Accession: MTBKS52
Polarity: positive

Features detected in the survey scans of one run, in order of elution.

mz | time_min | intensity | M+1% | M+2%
302.979 | 14.45 | 5.4e1 | - | -
542.191 | 14.45 | 2.7e1 | - | -
508.490 | 14.45 | 1.6e1 | - | -
509.286 | 14.45 | 8.1e0 | - | -
312.271 | 14.46 | 1.6e1 | - | -
520.477 | 14.46 | 8.1e0 | - | -
578.205 | 14.47 | 1.4e1 | - | -
543.194 | 14.48 | 3.0e1 | - | -
540.184 | 14.48 | 1.9e1 | - | -
590.566 | 14.48 | 1.2e1 | - | -
566.556 | 14.48 | 1.2e1 | - | -
378.357 | 14.49 | 1.5e1 | - | -
538.527 | 14.49 | 1.1e1 | - | -
582.235 | 14.49 | 1.0e1 | - | -
125.969 | 14.49 | 8.1e0 | - | -
100.014 | 14.49 | 1.7e1 | - | -
965.500 | 14.49 | 7.1e0 | - | -
182.968 | 14.50 | 3.6e1 | - | -
245.884 | 14.50 | 2.0e1 | - | -
304.975 | 14.50 | 2.0e1 | - | -
604.573 | 14.50 | 1.0e1 | - | -
468.288 | 14.51 | 2.0e1 | - | -
290.613 | 14.51 | 1.9e1 | - | -
286.908 | 14.51 | 1.2e1 | - | -
518.462 | 14.51 | 9.1e0 | - | -
353.312 | 14.51 | 7.1e0 | - | -
102.133 | 14.53 | 1.1e1 | - | -
536.529 | 14.53 | 1.1e1 | - | -
102.129 | 14.54 | 1.1e1 | - | -
968.551 | 14.54 | 9.1e0 | - | -
291.621 | 14.54 | 1.9e1 | - | -
608.612 | 14.54 | 1.4e1 | - | -
110.019 | 14.55 | 1.9e1 | - | -
452.403 | 14.55 | 1.3e1 | - | -
967.548 | 14.56 | 1.6e1 | - | -
450.261 | 14.56 | 1.3e1 | - | -
101.510 | 14.56 | 1.2e1 | - | -
147.964 | 14.56 | 8.1e0 | - | -
468.282 | 14.57 | 2.6e1 | - | -
271.100 | 14.57 | 2.4e1 | - | -
241.892 | 14.57 | 1.3e1 | - | -
114.023 | 14.57 | 1.2e1 | - | -
270.098 | 14.58 | 5.0e1 | - | -
482.462 | 14.58 | 1.3e1 | - | -
223.993 | 14.59 | 2.8e1 | - | -
578.562 | 14.59 | 1.3e1 | - | -
524.514 | 14.59 | 7.1e0 | - | -
145.958 | 14.60 | 2.5e1 | - | -
634.615 | 14.60 | 1.4e1 | - | -
989.514 | 14.60 | 7.1e0 | - | -
257.273 | 14.60 | 4.3e1 | - | -
138.975 | 14.60 | 1.0e1 | - | -
448.253 | 14.61 | 5.1e1 | - | -
485.284 | 14.61 | 5.0e1 | 40 | -
112.519 | 14.61 | 2.7e1 | - | -
142.995 | 14.61 | 1.7e1 | - | -
115.966 | 14.62 | 1.9e1 | - | -
528.466 | 14.62 | 7.1e0 | - | -
291.620 | 14.63 | 2.1e1 | - | -
284.918 | 14.63 | 1.9e1 | - | -
584.473 | 14.63 | 1.9e1 | - | -
417.234 | 14.63 | 9.1e0 | - | -
449.264 | 14.64 | 4.4e1 | - | -
141.983 | 14.64 | 3.9e1 | - | -
321.189 | 14.64 | 1.4e1 | - | -
570.457 | 14.64 | 1.0e1 | - | -
724.351 | 14.65 | 2.3e1 | - | -
508.290 | 14.65 | 1.7e1 | - | -
360.110 | 14.65 | 1.2e1 | - | -
302.980 | 14.65 | 5.3e1 | - | -
367.629 | 14.65 | 3.8e1 | - | -
388.136 | 14.65 | 2.9e1 | - | -
780.256 | 14.65 | 2.8e1 | - | -
739.378 | 14.65 | 1.6e1 | - | -
739.210 | 14.65 | 1.3e1 | - | -
466.269 | 14.66 | 4.9e1 | - | -
636.300 | 14.66 | 2.8e1 | - | -
508.489 | 14.66 | 1.4e1 | - | -
655.325 | 14.67 | 3.8e1 | - | -
468.278 | 14.67 | 1.4e1 | - | -
102.128 | 14.67 | 1.0e1 | - | -
640.157 | 14.67 | 9.1e0 | - | -
483.266 | 14.69 | 2.6e1 | - | -
223.997 | 14.69 | 2.5e1 | - | -
594.579 | 14.69 | 1.6e1 | - | -
592.579 | 14.69 | 1.6e1 | - | -
239.249 | 14.69 | 9.1e0 | - | -
564.538 | 14.70 | 1.8e1 | - | -
149.027 | 14.70 | 1.1e1 | - | -
543.194 | 14.71 | 2.4e1 | - | -
165.994 | 14.71 | 1.5e1 | - | -
115.961 | 14.71 | 1.5e1 | - | -
270.601 | 14.71 | 1.2e1 | - | -
450.279 | 14.72 | 1.7e1 | - | -
530.461 | 14.72 | 1.0e1 | - | -
508.480 | 14.73 | 1.6e1 | - | -
507.474 | 14.73 | 8.1e0 | - | -
354.334 | 14.74 | 2.9e1 | - | -
540.185 | 14.74 | 2.6e1 | - | -
542.200 | 14.74 | 2.1e1 | - | -
687.142 | 14.74 | 1.7e1 | - | -
166.003 | 14.74 | 1.3e1 | - | -
270.100 | 14.75 | 5.0e1 | - | -
685.110 | 14.75 | 1.2e1 | - | -
579.546 | 14.75 | 1.2e1 | - | -
582.585 | 14.75 | 1.2e1 | - | -
650.655 | 14.75 | 9.1e0 | - | -
149.023 | 14.75 | 8.1e0 | - | -
522.505 | 14.76 | 1.7e1 | - | -
620.612 | 14.76 | 1.5e1 | - | -
284.922 | 14.76 | 3.0e1 | - | -
524.517 | 14.76 | 1.8e1 | - | -
544.198 | 14.76 | 1.3e1 | - | -
596.601 | 14.76 | 9.1e0 | - | -
302.982 | 14.77 | 3.7e1 | - | -
186.981 | 14.77 | 3.5e1 | - | -
636.654 | 14.77 | 1.3e1 | - | -
112.518 | 14.78 | 2.9e1 | - | -
506.256 | 14.78 | 2.1e1 | - | -
100.960 | 14.78 | 8.1e0 | - | -
535.487 | 14.78 | 8.1e0 | - | -
550.529 | 14.79 | 1.4e1 | - | -
125.968 | 14.79 | 7.7e0 | - | -
501.380 | 14.80 | 1.7e1 | - | -
687.127 | 14.80 | 1.5e1 | - | -
101.070 | 14.81 | 3.3e1 | - | -
580.575 | 14.81 | 1.6e1 | - | -
621.608 | 14.81 | 1.1e1 | - | -
478.432 | 14.82 | 1.1e1 | - | -
137.967 | 14.82 | 9.4e0 | - | -
684.146 | 14.82 | 8.1e0 | - | -
590.560 | 14.82 | 1.8e1 | - | -
485.283 | 14.83 | 4.8e1 | - | -
245.887 | 14.83 | 2.8e1 | - | -
649.630 | 14.83 | 8.1e0 | - | -
639.121 | 14.84 | 2.6e1 | - | -
482.479 | 14.84 | 1.6e1 | - | -
186.987 | 14.85 | 2.5e1 | - | -
532.489 | 14.85 | 1.5e1 | - | -
146.980 | 14.85 | 1.0e1 | - | -
182.968 | 14.86 | 5.1e1 | - | -
314.284 | 14.86 | 5.1e1 | - | -
606.596 | 14.86 | 2.3e1 | - | -
592.581 | 14.87 | 2.0e1 | - | -
538.533 | 14.87 | 1.9e1 | - | -
580.214 | 14.87 | 1.6e1 | - | -
165.992 | 14.87 | 1.6e1 | - | -
518.476 | 14.87 | 1.5e1 | - | -
570.472 | 14.87 | 1.3e1 | - | -
504.453 | 14.87 | 1.0e1 | - | -
630.602 | 14.87 | 9.1e0 | - | -
449.265 | 14.87 | 3.1e1 | - | -
338.350 | 14.87 | 1.8e1 | - | -
484.484 | 14.87 | 1.3e1 | - | -
256.924 | 14.87 | 1.1e1 | - | -
312.261 | 14.87 | 8.1e0 | - | -
223.990 | 14.88 | 3.5e1 | - | -
534.492 | 14.88 | 1.8e1 | - | -
482.466 | 14.88 | 1.8e1 | - | -
138.981 | 14.88 | 1.6e1 | - | -
478.439 | 14.89 | 1.2e1 | - | -
640.111 | 14.89 | 7.1e0 | - | -
485.294 | 14.90 | 3.5e1 | - | -
709.129 | 14.90 | 8.1e0 | - | -
505.254 | 14.91 | 4.7e1 | - | -
165.989 | 14.91 | 2.2e1 | - | -
291.615 | 14.91 | 1.2e1 | - | -
586.526 | 14.91 | 1.1e1 | - | -
543.199 | 14.92 | 2.6e1 | - | -
286.902 | 14.92 | 2.0e1 | - | -
146.976 | 14.92 | 1.4e1 | - | -
186.982 | 14.93 | 3.6e1 | - | -
534.500 | 14.93 | 2.8e1 | - | -
641.127 | 14.93 | 2.3e1 | - | -
580.580 | 14.93 | 2.2e1 | - | -
536.519 | 14.93 | 2.1e1 | - | -
486.283 | 14.93 | 1.5e1 | - | -
510.483 | 14.93 | 2.7e1 | - | -
608.606 | 14.93 | 2.1e1 | - | -
549.531 | 14.93 | 1.4e1 | - | -
483.473 | 14.93 | 1.3e1 | - | -
582.241 | 14.93 | 1.1e1 | - | -
111.121 | 14.93 | 1.0e1 | - | -
595.583 | 14.93 | 9.1e0 | - | -
580.570 | 14.94 | 2.2e1 | - | -
562.529 | 14.94 | 2.0e1 | - | -
606.586 | 14.95 | 1.8e1 | - | -
113.963 | 14.95 | 1.3e1 | - | -
245.888 | 14.96 | 3.9e1 | - | -
594.606 | 14.96 | 1.9e1 | - | -
509.494 | 14.96 | 1.2e1 | - | -
336.334 | 14.97 | 3.9e1 | - | -
485.290 | 14.97 | 3.6e1 | - | -
142.993 | 14.97 | 2.9e1 | - | -
566.556 | 14.97 | 2.2e1 | - | -
560.522 | 14.97 | 2.2e1 | - | -
506.478 | 14.97 | 1.6e1 | - | -
592.576 | 14.97 | 1.6e1 | - | -
156.997 | 14.97 | 1.2e1 | - | -
149.025 | 14.97 | 1.1e1 | - | -
